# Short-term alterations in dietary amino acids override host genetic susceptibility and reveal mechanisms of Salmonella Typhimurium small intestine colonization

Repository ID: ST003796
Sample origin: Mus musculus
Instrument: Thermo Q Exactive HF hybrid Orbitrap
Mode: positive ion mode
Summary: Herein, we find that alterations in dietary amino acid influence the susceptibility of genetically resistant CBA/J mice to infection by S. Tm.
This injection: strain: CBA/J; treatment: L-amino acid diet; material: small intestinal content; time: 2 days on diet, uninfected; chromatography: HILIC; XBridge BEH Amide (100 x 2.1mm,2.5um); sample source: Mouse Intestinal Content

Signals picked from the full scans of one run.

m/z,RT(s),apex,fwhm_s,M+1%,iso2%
260.197,485,1.4e6,4,12,-
359.265,485,5.0e5,6,26,-
361.172,485,4.9e5,6,-,-
95.061,485,7.8e5,2,-,-
112.087,486,2.9e6,2,-,-
231.145,486,2.6e6,6,10,-
177.087,486,1.1e6,4,8,3
162.076,487,2.8e6,1,-,-
290.104,487,2.8e5,5,-,-
95.061,487,1.3e6,4,6,-
298.103,487,9.7e5,5,12,-
441.216,487,7.3e5,4,20,5
423.235,487,3.0e5,6,23,-
344.112,487,4.1e5,4,14,-
204.098,488,7.1e5,2,-,-
269.161,488,4.8e5,4,13,-
159.076,489,6.5e5,1,-,-
162.076,489,2.7e6,4,-,-
226.080,489,5.3e5,4,10,-
204.098,489,9.9e5,1,8,-
319.140,489,5.0e5,5,16,-
95.061,490,8.7e5,2,-,-
288.203,490,2.2e6,5,12,-
148.060,490,2.0e6,4,-,-
333.192,490,3.0e5,5,-,-
198.085,491,6.1e5,6,-,-
403.059,491,2.7e5,4,15,11
176.103,491,3.4e6,5,7,-
162.076,491,3.0e6,1,-,-
159.076,491,2.0e6,4,-,-
323.102,491,7.0e5,5,-,-
221.113,491,4.8e5,5,11,-
462.219,491,4.0e5,5,25,-
102.128,492,4.7e5,14,-,-
277.139,492,6.1e5,5,-,-
473.308,493,1.1e6,5,23,-
456.293,493,3.1e5,9,-,-
148.060,494,1.5e6,14,-,-
260.197,494,1.2e6,6,13,-
159.077,494,1.1e6,2,-,-
180.087,494,1.7e6,5,-,-
405.198,496,5.2e5,6,20,-
163.079,496,5.2e5,6,-,-
216.087,496,3.0e5,6,-,-
678.382,496,3.4e5,7,-,-
274.212,496,3.3e5,4,15,-
179.103,497,1.7e6,5,-,-
363.176,497,7.5e5,5,-,-
365.174,497,4.4e5,5,16,-
282.109,497,4.4e5,7,-,-
531.241,497,2.8e5,5,22,-
144.066,497,1.1e6,5,-,-
127.039,497,3.0e5,5,-,-
545.304,498,1.2e6,4,22,5
294.181,498,8.7e5,5,-,-
85.029,498,6.2e5,5,-,-
145.050,498,5.4e5,6,8,-
522.203,498,3.8e5,5,20,-
216.063,498,3.4e5,5,-,-
219.098,498,1.7e6,5,-,-
97.029,498,5.2e5,5,-,-
772.347,498,3.6e5,6,-,-
269.161,498,8.3e5,5,-,-
446.297,498,7.4e5,4,22,-
282.111,498,4.8e5,3,-,-
118.086,498,1.0e6,13,-,-
282.127,499,4.3e5,5,-,-
441.155,499,3.8e5,5,24,-
686.262,499,3.3e5,5,31,-
612.856,500,3.5e5,5,-,-
219.134,500,7.8e5,5,10,-
216.087,500,3.8e5,5,-,-
142.098,500,3.5e5,2,-,-
177.087,500,5.7e5,6,8,-
274.089,500,4.6e5,26,-,-
142.098,501,6.4e5,1,-,-
456.207,501,1.5e6,21,23,4
545.329,501,4.3e5,5,-,-
292.085,501,3.9e5,5,-,-
802.430,501,3.4e5,4,-,-
474.292,501,3.8e5,5,-,-
585.211,501,3.6e5,15,-,-
102.128,502,4.5e5,28,-,-
265.111,502,1.9e6,13,-,-
432.170,502,6.2e5,7,21,-
732.839,502,6.2e5,6,17,-
282.109,502,5.4e5,6,-,-
288.203,503,1.9e6,5,14,-
142.098,503,1.1e6,2,6,-
205.082,503,5.8e5,6,-,-
383.203,503,4.5e5,6,19,-
708.877,503,6.3e5,5,87,-
732.337,503,7.8e5,6,36,4
305.103,503,6.3e5,25,-,-
326.156,504,8.0e5,16,-,-
623.340,504,4.9e5,4,31,-
231.098,504,1.9e6,6,10,-
249.108,504,1.1e6,6,-,-
805.358,504,4.3e5,5,40,9
260.197,504,1.1e6,4,16,-
134.045,504,8.0e5,1,-,-
175.144,505,3.0e5,4,-,-
282.109,505,6.1e5,4,-,-
319.161,505,4.2e5,12,19,-
277.103,505,3.1e5,6,-,-
88.040,505,8.7e5,1,-,-
361.153,505,3.6e5,4,20,-
162.076,506,3.1e6,2,-,-
428.219,506,7.1e5,4,41,-
279.155,506,6.9e5,17,-,-
325.113,506,2.8e5,5,18,-
360.150,506,2.6e6,5,-,-
376.171,506,8.9e5,5,19,-
412.145,506,3.9e5,6,-,-
203.150,506,7.1e5,6,12,-
515.330,506,4.1e5,5,26,-
202.071,506,4.0e5,2,-,-
481.214,506,3.9e5,5,23,-
188.176,507,1.2e6,6,12,-
707.221,507,4.5e5,4,25,-
646.216,507,3.4e5,12,28,-
151.626,507,8.5e5,5,-,-
283.115,507,3.0e5,4,-,-
365.105,507,1.5e6,6,-,-
218.114,507,8.8e5,4,-,-
236.113,507,4.9e5,32,-,-
312.091,507,3.5e5,5,-,-
476.161,508,3.3e6,6,20,-
248.124,508,2.6e6,4,10,-
258.169,508,4.6e5,4,44,-
280.922,509,3.1e5,10,-,-
204.098,509,1.0e6,4,10,-
70.029,509,6.1e5,5,-,-
70.529,509,4.6e5,10,-,-
313.114,509,3.2e5,6,-,-
70.528,509,9.6e5,11,-,-
135.042,509,5.3e5,5,-,-
235.101,510,1.8e6,16,-,-
287.135,510,1.5e6,4,-,-
216.087,510,1.0e6,14,12,-
186.076,510,7.8e5,10,-,-
202.071,510,7.5e5,3,-,-
319.994,510,5.0e5,5,-,-
187.071,510,3.5e5,4,-,-
283.322,510,2.9e5,11,-,-
218.102,510,2.8e5,9,-,-
180.087,510,2.2e6,6,6,-
586.068,510,6.4e5,4,-,-
453.031,510,6.0e5,4,-,-
92.037,510,4.6e5,12,-,-
682.286,510,3.9e5,5,74,-
254.112,510,3.3e5,14,-,-
156.027,510,5.1e5,5,-,-
202.071,511,8.3e5,2,-,-
282.109,511,8.1e5,4,-,-
157.061,511,3.1e5,7,-,-
232.081,511,2.9e5,4,-,-
247.100,511,4.8e5,10,-,-
188.092,511,3.4e5,14,-,-
282.128,511,8.9e5,6,-,-
276.119,511,8.0e5,5,-,-
317.218,511,3.1e5,9,-,-
326.182,511,4.9e5,6,27,-
446.297,513,2.8e5,4,-,-
249.108,513,6.2e5,6,-,-
261.200,513,4.9e5,5,-,-
293.145,513,3.1e5,4,-,-
440.166,514,3.2e5,4,27,-
305.145,514,1.1e6,5,14,-
375.224,515,1.6e6,5,21,-
475.241,515,1.1e6,5,25,5
571.320,515,9.5e5,5,21,9
326.155,515,5.6e5,10,-,-
351.158,515,4.8e5,8,17,-
384.187,515,3.5e5,5,25,-
288.228,515,3.5e5,6,-,-
286.163,515,2.9e5,5,33,-
189.135,516,3.2e5,4,-,-
168.077,516,4.7e5,9,-,-
319.150,516,3.8e5,5,25,-
361.244,517,5.9e5,5,21,-
274.187,517,1.6e6,5,14,-
207.098,517,9.3e5,5,8,-
202.071,517,9.0e5,7,-,-
408.224,517,3.9e5,4,26,-
206.152,517,3.9e5,8,33,-
346.172,517,2.9e5,4,14,-
274.089,518,4.8e5,8,-,-
333.098,519,3.3e5,12,-,-
216.087,520,4.2e5,3,-,-
466.153,520,2.7e5,6,20,-
260.074,520,5.8e5,14,-,-
332.156,520,4.4e5,5,14,-
190.082,520,3.5e5,5,-,-
234.108,520,1.1e6,4,11,-
248.124,520,6.5e5,5,14,-
444.171,520,5.4e5,7,-,-
474.164,521,5.3e5,20,20,-
309.129,522,1.4e6,12,11,4
402.246,522,5.7e5,4,-,-
332.095,522,2.7e6,12,-,-
275.135,522,2.9e5,4,-,-
319.140,523,5.0e5,5,16,-
290.084,523,1.3e6,10,12,-
262.103,523,3.0e5,6,12,-
416.261,523,3.0e6,4,19,-
527.158,523,3.7e5,6,23,-
349.160,524,2.2e6,5,-,-
246.181,524,7.9e5,5,13,-
338.182,524,1.1e6,4,-,-
185.129,524,3.3e5,6,-,-
357.249,524,4.1e5,6,19,-
179.128,525,4.1e5,5,-,-
350.164,525,3.3e5,5,-,-
369.249,525,3.2e5,6,-,-
317.218,525,4.3e5,4,-,-
259.092,525,3.6e5,6,-,-
84.045,526,4.1e5,2,-,-
310.127,526,2.8e5,4,-,-
161.128,526,8.7e5,3,-,-
278.100,526,3.3e5,2,-,-
310.096,527,1.9e6,11,-,-
175.144,527,1.5e6,5,-,-
102.128,527,4.8e5,69,-,-
84.045,527,7.5e5,2,7,-
299.085,527,1.3e6,8,-,-
575.180,527,7.3e5,6,-,-
278.100,527,4.6e5,1,-,-
351.176,527,3.8e5,18,-,-
255.145,528,1.8e6,5,14,-
84.045,528,7.2e5,3,7,-
586.209,528,6.1e5,8,-,-
260.077,528,3.1e5,5,14,-
223.167,528,5.2e5,7,-,-
202.071,528,1.2e6,10,-,-
304.150,528,6.6e5,5,17,-
205.082,528,1.1e6,1,-,-
278.100,528,4.8e5,3,-,-
130.050,529,7.5e5,9,9,-
308.091,529,5.8e5,5,-,-
292.085,529,3.9e5,14,-,-
277.110,529,3.1e5,7,-,-
276.119,529,6.3e5,5,21,-
544.198,529,5.3e5,8,-,-
163.071,529,4.9e5,4,-,-
204.098,529,3.1e5,5,-,-
162.076,530,6.8e5,11,-,-
205.082,531,2.2e6,2,8,-
274.187,531,7.5e5,6,13,-
205.082,531,2.1e6,3,9,-
189.160,532,2.2e6,5,-,-
608.191,532,3.2e5,6,-,-
310.102,532,4.0e5,12,-,-
347.229,532,4.0e5,5,-,-
401.160,532,3.1e5,4,22,-
636.304,532,2.9e5,4,76,-
246.181,532,2.8e6,5,13,-
134.045,532,2.6e6,3,-,-
205.082,532,1.7e6,1,-,-
319.161,532,3.3e5,5,13,-
202.071,533,1.3e6,4,-,-
388.255,533,8.5e5,5,-,-
310.122,533,3.4e5,4,-,-
374.240,533,8.7e5,5,19,-
293.134,533,9.4e5,4,16,-
438.234,533,4.7e5,6,25,-
249.108,533,1.9e6,5,11,-
415.193,533,1.2e6,5,18,-
234.108,533,6.0e5,6,12,-
275.135,534,1.9e6,5,10,-
268.094,534,2.8e5,4,-,-
712.878,534,2.8e5,6,86,-
444.258,535,6.5e5,7,53,-
263.087,535,3.1e5,5,-,-
317.218,536,3.5e5,5,-,-
619.348,536,5.3e5,4,54,-
310.176,537,3.1e5,11,-,-
202.071,537,1.4e6,4,-,-
260.074,537,4.3e5,14,-,-
424.181,537,2.8e5,10,19,-
134.045,537,1.9e6,3,-,-
251.095,537,1.7e6,14,-,-
360.150,538,6.4e5,6,14,-
310.126,538,3.3e5,12,20,-
335.156,538,9.7e5,7,15,-
72.081,538,3.7e5,6,-,-
310.124,538,4.2e5,5,16,-
531.314,538,3.6e5,5,26,-
268.111,538,3.1e5,9,-,-
472.747,539,2.9e5,5,41,-
481.214,539,9.0e5,8,22,-
268.096,539,2.9e5,2,-,-
375.235,539,1.7e6,4,15,-
342.139,539,1.3e6,6,18,3
552.215,539,4.3e5,6,-,-
494.174,539,4.3e5,7,-,-
364.121,539,3.6e5,4,-,-
161.128,540,7.3e5,3,9,-
288.119,540,2.9e5,6,-,-
134.045,541,1.8e6,2,-,-
161.128,541,6.8e5,2,-,-
522.203,541,1.5e6,6,-,-
527.158,541,1.0e6,5,20,6
323.156,542,2.8e5,4,-,-
246.181,542,2.0e6,5,11,-
202.071,542,1.6e6,10,9,-
310.102,542,6.3e5,2,-,-
523.206,542,3.3e5,6,-,-
268.094,542,3.2e5,8,-,-
332.095,543,3.0e6,17,13,-
262.103,543,3.7e5,4,-,-
274.092,544,7.5e5,21,14,-
641.201,544,3.3e5,13,-,-
453.208,544,2.9e5,6,22,-
193.082,544,4.5e5,4,-,-
491.225,544,4.1e5,4,-,-
234.108,544,4.1e5,4,12,-
820.868,544,3.7e5,6,110,-
77.528,544,3.7e5,19,-,-
361.244,544,2.8e5,4,21,-
262.092,544,2.8e5,10,-,-
403.255,544,2.9e5,8,35,-
293.106,544,1.7e6,20,13,-
134.045,544,1.4e6,4,-,-
156.077,545,8.9e5,2,-,-
290.104,545,8.7e5,5,12,-
354.150,545,3.8e5,9,18,-
172.060,545,3.6e5,18,-,-
77.527,545,6.4e5,14,-,-
311.111,545,3.1e5,5,-,-
333.140,545,2.9e5,5,-,-
220.093,546,5.5e5,2,-,-
308.114,546,4.1e5,5,15,-
162.076,546,8.4e5,21,-,-
232.082,546,1.9e6,26,-,-
375.224,546,5.9e5,6,19,-
261.119,546,1.9e6,4,9,-
318.129,547,5.2e5,16,14,-
220.093,547,7.6e5,3,8,17
374.240,547,4.7e5,4,24,-
312.140,547,4.7e5,16,-,-
252.096,547,3.2e5,20,14,-
310.127,548,3.1e5,2,-,-
347.229,548,5.4e5,4,18,-
268.095,548,3.1e5,4,-,-
290.084,548,1.5e6,19,-,-
418.266,549,9.4e5,4,-,-
83.061,549,2.9e5,7,-,-
268.111,549,2.8e5,4,-,-
157.074,550,5.3e5,4,9,-
95.061,550,2.9e5,6,-,-
439.142,551,2.8e5,4,-,-
176.116,551,1.4e6,2,-,-
134.045,551,1.2e6,2,-,-
158.092,551,6.1e5,2,-,-
598.122,551,5.1e5,5,23,11
111.055,551,4.6e5,7,-,-
251.070,552,2.1e6,5,-,-
331.026,552,1.6e6,5,9,8
134.045,552,1.1e6,3,-,-
434.187,552,8.5e5,5,18,-
505.138,552,6.0e5,4,16,-
176.116,552,1.8e6,2,9,-
116.071,552,9.4e5,6,8,-
349.230,552,1.1e6,4,-,-
158.092,553,7.8e5,2,7,-
130.098,553,1.6e6,3,7,-
70.065,553,2.9e5,3,-,-
677.675,553,2.9e5,4,66,-
389.695,554,4.6e5,5,43,-
677.341,554,3.4e5,4,-,-
176.116,554,1.5e6,2,-,-
157.080,554,1.0e6,3,-,-
417.171,554,5.2e5,5,19,-
197.101,554,3.1e5,7,-,-
277.151,554,3.1e5,8,-,-
175.111,554,2.9e5,4,-,-
176.116,556,9.5e5,2,-,-
157.080,556,8.2e5,5,-,-
319.150,557,7.6e5,4,15,-
422.127,557,2.7e6,5,15,3
363.140,557,4.8e5,5,18,-
349.160,557,4.7e5,5,17,-
618.320,558,5.9e5,5,26,7
276.119,558,9.7e5,5,11,-
333.213,558,5.4e5,5,16,-
307.161,559,4.3e5,9,-,-
360.224,559,4.1e5,5,17,-
257.074,560,3.4e5,5,-,-
134.045,560,1.0e6,26,-,-
282.118,560,2.1e6,7,11,-
247.104,560,9.6e5,5,9,-
262.129,560,3.0e5,7,-,-
269.086,561,4.0e5,4,-,-
118.086,561,1.0e6,41,-,-
279.127,561,3.5e5,7,-,-
328.106,561,3.0e5,7,13,-
130.086,562,7.0e5,1,-,-
92.037,562,3.5e5,4,-,-
110.071,562,7.6e5,12,-,-
